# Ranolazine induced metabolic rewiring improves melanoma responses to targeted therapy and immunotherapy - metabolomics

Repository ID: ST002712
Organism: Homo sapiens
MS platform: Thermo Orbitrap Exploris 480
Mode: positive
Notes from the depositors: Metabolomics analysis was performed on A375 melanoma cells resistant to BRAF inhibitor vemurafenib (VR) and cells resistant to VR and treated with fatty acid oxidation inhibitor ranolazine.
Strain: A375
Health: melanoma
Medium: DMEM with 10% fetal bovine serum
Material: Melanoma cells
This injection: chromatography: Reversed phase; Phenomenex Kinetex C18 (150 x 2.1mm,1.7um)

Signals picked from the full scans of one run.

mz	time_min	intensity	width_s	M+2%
417.345	2.36	4.5e5	2	-
198.185	2.36	3.1e5	2	-
308.168	2.36	5.1e4	2	-
206.101	2.36	2.5e5	1	-
188.000	2.36	2.4e5	2	-
296.258	2.36	1.2e5	5	-
340.357	2.36	1.2e5	5	-
81.046	2.36	7.4e4	21	-
833.586	2.36	5.1e4	2	-
298.347	2.36	4.5e4	8	-
249.185	2.36	4.5e4	2	-
357.300	2.37	2.9e5	2	-
397.292	2.37	1.5e5	2	-
528.309	2.37	1.3e5	3	-
204.138	2.37	1.1e5	1	-
544.863	2.37	9.3e4	1	-
375.311	2.37	7.0e4	2	-
676.421	2.37	6.2e4	8	-
393.261	2.37	6.0e4	3	-
339.289	2.37	5.3e4	5	-
318.240	2.37	4.9e4	2	-
413.266	2.37	4.5e4	5	-
741.527	2.37	4.0e4	4	-
614.405	2.37	2.6e5	8	-
330.264	2.37	1.2e5	2	-
155.993	2.37	5.7e4	3	-
313.237	2.37	4.0e4	2	-
90.008	2.38	2.2e5	10	-
365.136	2.38	2.0e5	2	-
335.219	2.38	1.4e5	2	-
163.075	2.38	8.9e4	2	-
343.154	2.38	5.7e4	1	-
620.364	2.38	3.7e4	3	-
313.143	2.38	8.4e4	1	-
112.519	2.38	6.6e4	3	-
613.934	2.38	5.3e4	4	-
414.307	2.38	6.0e4	2	-
704.516	2.39	6.3e4	2	-
263.163	2.39	4.3e4	2	-
421.233	2.39	6.8e5	1	-
262.163	2.39	5.2e5	4	-
300.290	2.39	4.8e5	4	-
530.288	2.39	3.3e5	2	-
660.490	2.39	1.9e5	1	-
200.201	2.39	1.1e5	2	-
619.361	2.39	9.0e4	5	-
383.204	2.39	8.0e4	1	-
327.253	2.39	6.0e4	1	-
378.249	2.39	4.2e4	2	-
261.166	2.39	4.0e4	2	-
95.061	2.40	3.2e5	3	-
96.068	2.40	1.8e5	4	-
282.676	2.40	1.5e5	3	-
600.926	2.40	9.4e4	3	-
135.079	2.40	8.7e4	4	-
306.264	2.40	8.1e4	2	-
112.520	2.40	6.4e4	3	-
322.272	2.40	6.2e4	4	-
666.552	2.40	5.5e4	4	-
141.066	2.40	4.8e4	4	-
283.677	2.40	4.6e4	2	-
362.225	2.40	4.3e4	3	-
616.463	2.40	2.2e5	2	-
140.118	2.40	1.3e5	3	-
114.103	2.40	1.2e5	3	-
621.419	2.40	5.1e4	1	-
156.150	2.40	4.3e4	2	-
87.055	2.40	3.9e4	3	-
572.437	2.41	3.4e5	2	-
227.410	2.41	1.3e5	8	-
577.393	2.41	6.9e4	1	-
528.411	2.42	6.4e5	1	-
155.994	2.42	5.2e4	9	-
431.179	2.42	3.9e4	4	-
484.385	2.42	8.6e5	1	-
373.295	2.42	5.8e5	3	-
489.340	2.42	1.9e5	1	-
161.082	2.42	1.8e5	2	-
533.366	2.42	1.4e5	1	-
681.484	2.42	1.0e5	11	-
175.098	2.42	1.0e5	3	-
160.074	2.42	9.3e4	2	-
152.082	2.42	7.4e4	7	-
664.457	2.42	6.8e4	9	-
200.093	2.42	6.6e4	2	-
235.126	2.42	3.9e4	3	-
149.023	2.43	6.6e5	2	-
123.079	2.43	6.0e5	2	-
163.098	2.43	5.6e5	2	-
179.093	2.43	3.3e5	2	-
151.098	2.43	2.0e5	1	-
167.129	2.43	2.0e5	1	-
125.090	2.43	1.9e5	3	-
166.097	2.43	1.8e5	1	-
152.118	2.43	1.7e5	1	-
205.086	2.43	1.6e5	2	-
176.106	2.43	1.5e5	2	-
125.071	2.43	1.5e5	7	-
96.056	2.43	1.5e5	2	-
202.109	2.43	1.2e5	5	-
169.145	2.43	1.2e5	4	-
177.113	2.43	1.1e5	2	-
208.069	2.43	1.1e5	2	-
108.068	2.43	9.2e4	4	-
148.087	2.43	8.8e4	5	-
174.090	2.43	6.9e4	7	-
190.109	2.43	6.5e4	2	-
299.258	2.43	6.3e4	9	-
142.134	2.43	6.1e4	4	-
359.069	2.43	6.1e4	1	-
68.049	2.43	6.1e4	8	-
318.042	2.43	5.2e4	1	-
269.138	2.43	4.7e4	6	-
176.093	2.43	4.6e4	3	-
257.267	2.43	4.4e4	12	-
134.071	2.43	4.1e4	3	-
195.160	2.43	4.0e4	5	-
188.093	2.43	4.0e4	3	-
84.044	2.43	3.7e4	6	-
108.056	2.43	3.7e4	5	-
440.358	2.43	7.9e5	2	-
445.314	2.43	2.7e5	2	-
258.243	2.43	6.9e4	4	-
132.035	2.43	3.7e4	9	-
311.179	2.43	1.1e5	2	-
788.548	2.43	4.8e4	3	-
269.248	2.43	4.7e4	1	-
396.332	2.44	8.7e5	2	-
401.287	2.44	4.3e5	2	-
379.305	2.44	7.8e4	2	-
636.353	2.44	4.1e4	1	-
352.306	2.44	6.4e5	2	-
357.261	2.44	3.4e5	2	-
335.279	2.44	2.3e5	2	-
411.251	2.44	8.4e4	3	-
255.137	2.44	6.0e4	2	-
226.012	2.44	4.8e4	18	-
390.322	2.45	8.6e5	3	-
308.280	2.45	4.4e5	2	-
291.253	2.45	3.3e5	2	-
313.235	2.45	2.9e5	2	-
234.624	2.45	1.7e5	3	-
680.480	2.45	1.8e5	16	-
663.454	2.45	1.4e5	14	-
141.983	2.45	8.3e4	17	-
140.996	2.45	8.3e4	3	-
385.725	2.45	4.4e4	8	-
400.342	2.45	4.0e4	5	-
558.288	2.46	5.7e4	2	-
556.303	2.47	1.0e5	3	-
140.082	2.47	8.6e5	3	-
87.092	2.47	8.5e5	1	-
123.079	2.47	4.9e5	2	-
111.092	2.47	3.9e5	1	-
98.071	2.47	1.4e5	1	-
107.061	2.47	1.2e5	2	-
135.079	2.47	8.0e4	2	-
162.090	2.47	4.1e4	2	-
371.183	2.47	4.1e4	1	-
427.267	2.48	7.8e4	3	-
408.293	2.48	4.0e4	10	-
146.980	2.49	5.4e5	10	-
184.986	2.49	5.2e5	32	-
141.959	2.49	4.9e5	13	-
186.981	2.49	1.8e5	35	-
112.520	2.49	6.7e4	3	-
132.102	2.49	4.5e4	7	-
315.174	2.49	1.9e5	1	-
129.066	2.49	1.0e5	2	-
410.732	2.49	6.4e4	2	-
678.479	2.49	5.0e4	2	-
114.017	2.49	4.1e4	2	-
706.496	2.50	5.5e4	5	-
176.093	2.50	4.1e4	9	-
742.496	2.50	6.2e4	5	-
634.453	2.50	5.6e4	3	-
440.385	2.50	5.4e4	2	-
590.426	2.51	5.7e4	2	-
143.959	2.51	4.4e4	22	-
454.374	2.52	7.1e4	4	-
546.400	2.52	6.1e4	2	-
637.494	2.52	2.8e5	2	-
659.476	2.52	1.2e5	2	-
502.374	2.52	9.3e4	2	-
128.118	2.53	6.5e5	2	-
502.316	2.53	1.3e5	2	-
458.348	2.53	1.2e5	2	-
564.332	2.53	9.9e4	2	-
463.303	2.53	6.3e4	2	-
162.090	2.53	5.4e4	1	-
542.426	2.53	5.0e4	2	-
414.321	2.53	1.2e5	2	-
419.277	2.53	9.8e4	2	-
507.272	2.53	7.6e4	2	-
485.290	2.53	6.7e4	2	-
112.519	2.53	4.8e4	7	-
139.123	2.53	4.0e4	6	-
498.400	2.54	5.7e4	4	-
375.251	2.54	5.0e4	3	-
155.107	2.54	3.8e4	8	-
370.295	2.54	7.7e4	2	-
214.216	2.54	4.4e4	1	-
410.348	2.55	1.7e5	1	-
90.008	2.55	1.2e5	2	-
415.303	2.55	8.3e4	2	-
87.092	2.56	9.1e5	2	-
128.118	2.56	6.5e5	2	-
126.103	2.56	5.4e5	2	-
97.076	2.56	5.2e5	2	-
111.092	2.56	4.7e5	2	-
122.071	2.56	2.2e5	4	-
151.098	2.56	1.8e5	1	-
366.321	2.56	1.7e5	2	-
70.065	2.56	1.6e5	2	-
349.295	2.56	5.9e4	2	-
371.277	2.56	1.5e5	2	-
137.082	2.56	7.0e4	10	-
142.098	2.56	5.5e4	6	-
770.568	2.56	5.4e4	10	-
179.064	2.56	3.8e4	28	-
766.539	2.56	3.3e5	32	-
426.218	2.56	2.2e5	5	-
764.523	2.56	2.0e5	18	-
327.251	2.56	1.8e5	2	-
322.295	2.56	1.6e5	2	-
305.269	2.56	1.3e5	1	-
717.526	2.56	1.1e5	8	-
383.204	2.56	8.8e4	3	-
776.559	2.56	7.5e4	14	-
443.241	2.56	5.2e4	2	-
830.569	2.56	5.1e4	4	-
740.557	2.56	5.0e4	4	-
788.521	2.56	4.9e4	9	-
463.131	2.56	4.0e4	1	-
730.539	2.56	3.9e4	16	-
814.573	2.56	3.7e4	4	-
685.436	2.57	4.6e5	2	13
558.879	2.57	2.1e5	2	-
571.887	2.57	1.2e5	2	-
382.134	2.57	4.5e4	2	-
570.879	2.57	4.3e4	1	-
330.213	2.57	7.8e5	2	-
188.000	2.57	5.4e5	2	-
303.253	2.57	2.8e5	2	-
285.242	2.57	2.1e5	2	-
350.726	2.57	1.9e5	2	-
140.068	2.57	1.6e5	2	-
221.116	2.57	1.3e5	2	-
219.119	2.57	9.7e4	2	-
199.603	2.57	7.1e4	2	-
194.115	2.57	4.4e4	25	-
240.630	2.58	3.6e5	2	-
241.630	2.58	9.6e4	2	-
710.002	2.58	7.0e4	1	-
242.627	2.58	5.7e4	2	-
329.215	2.58	4.5e4	1	-
425.215	2.58	9.1e5	5	-
381.131	2.58	1.5e5	2	-
211.206	2.58	1.4e5	2	-
90.008	2.58	1.1e5	4	-
222.114	2.58	5.6e4	2	-
738.543	2.58	3.9e4	5	-
100.063	2.59	2.2e5	2	-
136.087	2.59	1.7e5	4	-
332.331	2.59	1.6e5	14	-
131.082	2.59	1.4e5	2	-
129.066	2.59	1.1e5	2	-
816.588	2.59	5.7e4	4	-
772.526	2.59	5.3e4	33	-
393.298	2.59	4.2e4	8	-
423.308	2.59	1.2e5	3	-
117.066	2.59	8.1e4	3	-
68.049	2.59	7.3e4	11	-
87.092	2.60	7.9e5	2	-
123.079	2.60	5.4e5	3	-
162.090	2.60	4.0e4	5	-
82.053	2.60	9.6e4	2	-
801.553	2.60	5.3e4	4	-
644.495	2.60	3.7e4	4	-
378.322	2.61	3.3e5	2	-
420.764	2.61	1.1e5	12	-
600.468	2.61	1.1e5	2	-
556.442	2.62	3.3e5	2	-
178.109	2.62	7.1e4	3	-
245.100	2.62	4.1e4	26	-
113.107	2.62	3.5e5	1	-
140.118	2.62	1.8e5	1	-
114.103	2.62	1.6e5	1	-
561.398	2.62	8.7e4	2	-
130.134	2.62	5.4e4	17	-
127.123	2.62	5.2e4	3	-
202.135	2.63	7.7e4	2	-
512.416	2.64	6.5e5	3	5
517.371	2.64	1.7e5	3	-
421.265	2.64	6.4e4	8	-
429.319	2.65	9.2e5	2	4
473.345	2.65	4.6e5	2	-
386.296	2.65	9.9e4	2	-
407.279	2.65	7.7e4	1	-
112.520	2.65	5.4e4	3	-
209.946	2.65	3.9e4	19	-
800.551	2.65	3.9e4	3	-
338.342	2.65	9.5e5	4	-
407.337	2.65	5.4e4	4	-
82.056	2.65	4.6e4	19	-
145.986	2.65	4.4e4	37	-
197.103	2.65	6.4e4	2	-
273.097	2.65	4.5e4	6	-
331.284	2.65	4.2e4	16	-
385.293	2.66	4.9e5	2	-
380.337	2.66	8.6e5	2	-
363.311	2.66	2.1e5	2	-
90.008	2.66	1.3e5	4	-
248.148	2.66	4.2e4	5	-
427.246	2.67	1.3e5	2	-
422.290	2.67	5.3e4	2	-
183.988	2.68	7.9e4	8	-
400.748	2.68	4.4e4	7	-
428.269	2.68	4.0e4	6	-
333.335	2.68	3.9e4	14	-
407.756	2.69	2.4e5	13	-
738.505	2.69	4.0e4	16	-
393.740	2.69	3.8e4	6	-
777.562	2.69	3.8e4	8	-
146.980	2.69	4.8e5	13	-
141.959	2.70	4.0e5	11	-
150.128	2.70	5.0e4	22	-
217.105	2.70	1.3e5	27	-
115.123	2.70	7.0e4	24	-
142.134	2.70	7.0e4	5	-
254.248	2.70	5.2e4	6	-
87.092	2.70	9.3e5	2	-
163.098	2.70	6.3e5	2	-
97.076	2.70	5.7e5	3	-
376.319	2.70	5.3e5	2	-
126.103	2.70	5.0e5	4	-
111.092	2.70	4.8e5	2	-
153.113	2.70	4.0e5	2	-
112.087	2.70	3.8e5	2	-
165.113	2.70	2.6e5	2	-
161.082	2.70	2.5e5	4	-
167.129	2.70	2.3e5	2	-
149.082	2.70	2.0e5	3	-
152.118	2.70	1.9e5	2	-
138.103	2.70	1.8e5	3	-
169.145	2.70	1.8e5	2	-
140.118	2.70	1.7e5	3	-
175.098	2.70	1.7e5	1	-
176.106	2.70	1.7e5	3	-
478.322	2.70	1.7e5	11	-
150.103	2.70	1.5e5	1	-
181.145	2.70	1.5e5	2	-
202.109	2.70	1.5e5	2	-
194.140	2.70	1.4e5	2	-
177.113	2.70	1.3e5	4	-
114.103	2.70	1.2e5	2	-
179.129	2.70	1.2e5	2	-
72.081	2.70	1.1e5	2	-
154.134	2.70	1.1e5	2	-
148.087	2.70	1.1e5	4	-
109.076	2.70	1.1e5	4	-
121.064	2.70	9.8e4	4	-
192.124	2.70	9.6e4	2	-
152.082	2.70	9.5e4	3	-
125.107	2.70	9.0e4	4	-
166.134	2.70	8.8e4	2	-
200.093	2.70	8.8e4	4	-
196.156	2.70	8.4e4	3	-
120.056	2.70	8.1e4	5	-
189.113	2.70	7.8e4	3	-
298.274	2.70	7.4e4	3	-
174.090	2.70	7.2e4	3	-
164.118	2.70	7.0e4	2	-
208.156	2.70	6.9e4	2	-
193.145	2.70	6.8e4	2	-
154.098	2.70	6.4e4	6	-
156.150	2.70	5.9e4	3	-
299.258	2.70	5.8e4	3	-
188.093	2.70	5.4e4	5	-
159.067	2.70	5.3e4	2	-
195.160	2.70	5.1e4	4	-
176.093	2.70	5.0e4	3	-
178.134	2.70	4.9e4	3	-
183.160	2.70	4.9e4	14	-
141.102	2.70	4.8e4	24	-
204.124	2.70	4.6e4	4	-
220.156	2.70	4.6e4	8	-
222.171	2.70	4.6e4	3	-
273.097	2.70	4.5e4	2	-
191.129	2.70	4.5e4	17	-
210.171	2.70	4.3e4	3	-
181.108	2.70	4.0e4	4	-
207.160	2.70	3.8e4	3	-
125.084	2.70	3.7e4	5	-
336.311	2.71	3.0e5	2	-
239.664	2.71	5.7e4	8	-
141.066	2.71	5.1e4	4	-
785.085	2.71	4.4e4	29	-
177.077	2.71	3.9e4	6	-
341.266	2.71	3.0e5	2	-
